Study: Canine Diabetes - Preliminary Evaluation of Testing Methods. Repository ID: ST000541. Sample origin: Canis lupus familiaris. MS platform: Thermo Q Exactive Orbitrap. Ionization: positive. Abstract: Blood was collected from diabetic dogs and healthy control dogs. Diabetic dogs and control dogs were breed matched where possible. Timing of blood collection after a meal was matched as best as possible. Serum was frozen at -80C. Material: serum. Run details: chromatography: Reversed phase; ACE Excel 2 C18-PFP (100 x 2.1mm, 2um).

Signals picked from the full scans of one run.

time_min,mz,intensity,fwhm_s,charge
12.53,257.619,3.6e5,2,2
12.53,419.300,1.8e5,2,1
12.53,751.510,1.7e5,2,1
12.54,407.301,1.1e6,2,-
12.54,89.008,3.9e5,3,-
12.55,256.226,3.6e5,14,-
12.55,290.638,3.3e5,3,2
12.55,616.946,2.0e5,10,-
12.55,89.507,1.1e6,1,-
12.56,104.107,8.4e5,3,1
12.56,521.885,2.7e5,11,-
12.56,253.630,2.6e5,2,2
12.56,282.130,2.5e5,3,2
12.56,274.144,7.1e5,3,2
12.56,490.289,6.0e5,2,1
12.56,283.130,3.2e5,3,2
12.56,303.643,1.9e5,3,2
12.56,199.169,8.4e5,3,1
12.56,111.116,5.3e5,3,1
12.56,217.179,2.2e5,3,-
12.57,209.153,6.9e5,2,1
12.57,616.444,2.9e5,11,-
12.57,523.861,1.7e5,8,-
12.58,89.507,1.1e6,3,-
12.58,89.008,4.2e5,1,-
12.59,70.012,2.7e5,10,-
12.59,512.870,2.2e5,10,-
12.60,521.384,4.4e5,11,-
12.60,688.520,1.9e5,9,-
12.60,179.106,1.2e6,2,1
12.61,500.276,3.3e5,2,1
12.62,211.132,4.1e5,2,1
12.63,89.008,3.9e5,3,-
12.63,219.112,3.0e5,2,1
12.63,426.323,2.5e5,7,2
12.63,263.102,2.2e5,2,1
12.64,89.507,1.2e6,1,-
12.64,494.323,3.3e5,5,-
12.65,518.323,8.3e5,3,1
12.65,278.639,1.9e5,2,2
12.65,490.857,1.7e5,9,1
12.66,89.507,1.2e6,3,-
12.66,594.431,2.7e5,10,2
12.66,499.872,2.2e5,9,-
12.67,290.638,1.2e6,2,2
12.67,299.625,6.9e5,2,2
12.67,104.107,6.4e5,3,-
12.67,564.305,5.3e5,2,1
12.67,298.625,3.0e5,2,2
12.67,268.226,2.9e5,2,1
12.67,290.208,2.7e5,3,1
12.67,499.371,4.1e5,9,-
12.67,300.622,2.6e5,3,2
12.69,180.101,3.7e5,2,-
12.69,667.478,1.8e5,9,-
12.69,70.012,2.5e5,12,-
12.70,219.195,2.0e5,3,-
12.71,89.507,1.2e6,1,-
12.71,109.022,8.4e5,141,-
12.71,512.333,2.8e5,2,1
12.71,89.008,4.3e5,4,-
12.72,572.417,3.1e5,10,2
12.75,89.008,4.1e5,3,-
12.75,477.357,3.3e5,9,-
12.76,208.098,9.3e5,2,2
12.76,437.192,4.2e5,3,1
12.76,197.153,1.7e5,6,-
12.77,415.211,1.8e5,2,-
12.77,299.257,2.6e5,2,1
12.77,281.247,2.3e5,2,1
12.77,645.462,1.9e5,7,-
12.77,477.859,1.7e5,10,-
12.79,89.008,4.8e5,2,-
12.79,89.507,1.3e6,2,-
12.79,275.625,2.2e5,3,2
12.79,197.536,1.8e5,2,2
12.80,266.638,3.9e5,3,2
12.80,104.107,3.1e5,6,-
12.80,550.405,2.8e5,11,1
12.80,516.305,2.0e5,5,1
12.81,550.906,1.7e5,10,-
12.82,192.103,4.9e5,2,2
12.82,84.064,4.4e5,11,-
12.83,89.507,1.3e6,3,-
12.83,623.452,1.9e5,9,-
12.84,89.008,4.4e5,1,-
12.84,227.200,1.8e5,3,-
12.86,89.008,4.3e5,1,-
12.86,91.008,2.1e5,47,-
12.86,89.507,1.3e6,1,-
12.87,111.051,1.8e5,13,-
12.88,344.278,3.9e5,3,1
12.88,478.292,4.8e5,2,1
12.88,199.169,2.0e5,7,-
12.89,89.008,4.8e5,3,-
12.89,251.163,2.3e5,2,-
12.89,299.218,2.0e5,2,1
12.89,89.507,1.3e6,1,-
12.89,528.390,2.3e5,8,-
12.89,455.344,2.2e5,10,2
